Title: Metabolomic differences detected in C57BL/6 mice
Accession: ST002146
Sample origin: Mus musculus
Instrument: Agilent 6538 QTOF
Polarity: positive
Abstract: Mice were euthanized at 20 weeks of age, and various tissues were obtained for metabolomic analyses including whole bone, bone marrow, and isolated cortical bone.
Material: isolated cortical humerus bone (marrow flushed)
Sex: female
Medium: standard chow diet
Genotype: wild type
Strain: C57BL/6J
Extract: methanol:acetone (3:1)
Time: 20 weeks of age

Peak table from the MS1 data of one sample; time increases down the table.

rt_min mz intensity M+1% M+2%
1.37 882.568 3.9e3 55 -
1.37 310.218 3.8e3 - -
1.37 678.475 3.8e3 60 -
1.37 260.117 2.7e3 - -
1.37 531.120 2.7e3 - -
1.37 619.260 2.6e3 - -
1.37 546.303 2.5e3 - -
1.37 305.009 2.4e3 - -
1.37 673.421 2.4e3 - -
1.37 239.142 2.1e3 - -
1.37 113.031 2.1e3 - -
1.37 373.178 2.1e3 - -
1.37 401.051 2.1e3 - -
1.37 200.231 1.8e3 - -
1.39 683.421 4.9e3 - -
1.39 110.093 4.7e3 - -
1.39 422.203 4.4e3 - -
1.39 242.283 2.5e3 - -
1.39 323.139 2.4e3 - -
1.39 680.451 2.3e3 - -
1.39 536.334 2.3e3 - -
1.39 109.084 2.3e3 - -
1.39 487.169 1.8e3 - -
1.39 423.032 1.8e3 - -
1.39 699.415 1.6e3 - -
1.41 416.243 6.8e3 - -
1.41 328.230 6.5e3 - -
1.41 265.076 5.7e3 - -
1.41 440.060 5.7e3 - -
1.41 616.450 5.4e3 31 -
1.41 553.103 3.2e3 - -
1.41 523.223 3.0e3 - -
1.41 350.164 2.1e3 - -
1.41 198.125 1.8e3 - -
1.44 750.525 5.2e3 - -
1.44 135.118 4.6e3 - -
1.44 719.348 3.8e3 - -
1.44 128.104 2.7e3 - -
1.44 403.024 2.6e3 - -
1.44 810.541 2.4e3 - -
1.44 206.075 2.4e3 - -
1.44 348.163 2.4e3 - -
1.44 210.144 2.2e3 - -
1.44 229.101 2.0e3 - -
1.44 126.089 2.0e3 - -
1.44 498.014 2.0e3 - -
1.44 443.379 1.9e3 - -
1.44 521.204 1.9e3 - -
1.44 175.012 1.4e3 - -
1.46 148.131 5.9e3 - -
1.46 300.211 5.8e3 - -
1.46 414.981 2.7e3 - -
1.46 264.211 2.5e3 - -
1.48 272.178 4.7e3 - -
1.48 776.568 3.9e3 58 -
1.48 796.651 3.9e3 52 -
1.48 343.107 3.2e3 - -
1.48 286.194 2.5e3 - -
1.48 399.214 2.3e3 - -
1.48 765.549 2.1e3 - -
1.48 329.232 1.9e3 - -
1.48 854.538 1.5e3 - -
1.51 357.025 5.3e3 - -
1.51 263.200 4.7e3 - -
1.51 689.517 3.1e3 - -
1.51 490.267 2.5e3 - -
1.51 717.447 2.4e3 - -
1.51 508.045 1.6e3 - -
1.53 481.200 4.8e3 - -
1.53 849.409 3.8e3 48 -
1.53 609.244 2.4e3 - -
1.53 483.193 2.3e3 - -
1.53 769.461 2.2e3 - -
1.53 710.598 2.0e3 - -
1.53 394.220 1.7e3 - -
1.53 389.113 1.6e3 - -
1.53 590.328 1.4e3 - -
1.55 859.491 5.8e3 - -
1.55 660.478 5.4e3 40 -
1.55 372.252 4.7e3 - -
1.55 240.176 3.7e3 - -
1.55 794.551 2.7e3 - -
1.55 606.354 2.5e3 - -
1.55 763.376 2.5e3 - -
1.55 355.226 2.0e3 - -
1.55 875.467 1.9e3 - -
1.55 749.535 1.8e3 - -
1.55 268.097 1.7e3 - -
1.55 469.056 1.7e3 - -
1.55 567.253 1.7e3 - -
1.57 414.266 6.3e3 - -
1.57 541.259 5.7e3 29 -
1.57 364.164 5.1e3 - -
1.57 250.196 2.4e3 - -
1.57 379.134 2.1e3 - -
1.60 301.122 5.6e3 - -
1.60 186.109 3.4e3 - -
1.60 365.166 2.9e3 - -
1.60 309.985 2.2e3 - -
1.60 403.031 2.0e3 - -
1.60 746.548 1.1e3 - -
1.62 771.478 4.9e3 - -
1.62 291.050 4.8e3 - -
1.62 787.450 2.0e3 - -
1.62 220.090 1.9e3 - -
1.62 427.083 1.7e3 - -
1.64 525.221 4.2e3 - -
1.64 766.521 3.3e3 - -
1.64 269.066 2.0e3 - -
1.64 854.569 1.7e3 - -
1.64 684.140 1.3e3 - -
1.66 732.532 4.4e3 - -
1.66 913.500 3.2e3 - -
1.66 492.997 2.9e3 - -
1.66 257.097 2.8e3 - -
1.66 751.507 1.9e3 - -
1.66 392.192 1.8e3 - -
1.66 517.297 1.4e3 - -
1.66 743.444 1.4e3 - -
1.66 159.152 1.3e3 - -
1.69 893.432 5.3e3 44 -
1.69 725.433 2.9e3 32 -
1.69 161.132 2.8e3 - -
1.69 846.635 2.1e3 - -
1.69 421.232 2.0e3 - -
1.69 961.421 1.7e3 - -
1.69 821.589 1.6e3 - -
1.69 684.149 1.5e3 - -
1.69 746.558 1.5e3 - -
1.69 611.280 1.4e3 - -
1.69 745.427 1.2e3 - -
1.71 305.148 4.6e3 - -
1.71 226.100 3.5e3 - -
1.71 904.522 2.4e3 - -
1.71 705.508 1.8e3 - -
1.71 793.562 1.6e3 - -
1.71 601.312 1.5e3 - -
1.71 526.226 1.2e3 - -
1.71 721.570 1.1e3 - -
1.73 112.072 6.0e3 - -
1.73 200.123 4.7e3 - -
1.73 458.287 3.3e3 27 -
1.73 533.334 1.5e3 - -
1.76 364.164 3.7e3 - -
1.76 670.410 3.5e3 28 -
1.76 198.121 2.2e3 - -
1.76 113.105 1.8e3 - -
1.78 332.325 5.5e3 28 -
1.78 402.264 2.7e3 - -
1.78 318.164 1.8e3 - -
1.78 826.021 1.7e3 - -
1.78 298.346 1.5e3 - -
1.78 127.118 1.5e3 - -
1.78 839.572 1.3e3 - -
1.78 813.485 1.2e3 - -
1.80 815.500 3.9e3 55 -
1.80 550.620 3.4e3 - -
1.80 510.250 3.3e3 37 -
1.80 516.285 2.7e3 - -
1.80 295.087 2.2e3 - -
1.80 810.551 2.2e3 - -
1.82 504.297 6.4e3 28 -
1.82 304.292 3.5e3 - -
1.82 109.048 2.8e3 - -
1.82 792.562 2.7e3 - -
1.82 360.357 2.5e3 - -
1.82 242.131 1.7e3 - -
1.85 937.459 5.5e3 49 -
1.85 870.474 4.3e3 40 -
1.85 548.321 4.0e3 - -
1.85 182.113 4.0e3 - -
1.85 569.251 2.5e3 - -
1.85 326.373 1.8e3 - -
1.85 436.216 1.6e3 - -
1.85 1005.446 1.6e3 - -
1.87 252.224 4.1e3 - -
1.87 184.977 4.1e3 - -
1.87 303.171 3.0e3 - -
1.87 151.117 2.4e3 - -
1.87 161.013 2.0e3 - -
1.87 405.108 1.8e3 - -
1.87 826.011 1.5e3 - -
1.87 621.434 1.4e3 - -
1.87 198.993 1.2e3 - -
1.89 576.351 4.6e3 39 -
1.89 412.237 3.4e3 62 -
1.89 162.996 2.8e3 - -
1.89 563.061 1.1e3 - -
1.91 947.545 3.0e3 52 -
1.91 645.336 1.3e3 - -
1.91 260.122 1.1e3 - -
1.94 275.141 4.6e3 - -
1.94 776.568 3.0e3 48 -
1.94 142.979 2.8e3 - -
1.94 502.315 2.7e3 - -
1.94 406.972 2.5e3 - -
1.94 402.229 2.1e3 - -
1.94 428.364 1.9e3 - -
1.94 465.252 1.7e3 - -
1.94 443.379 1.7e3 - -
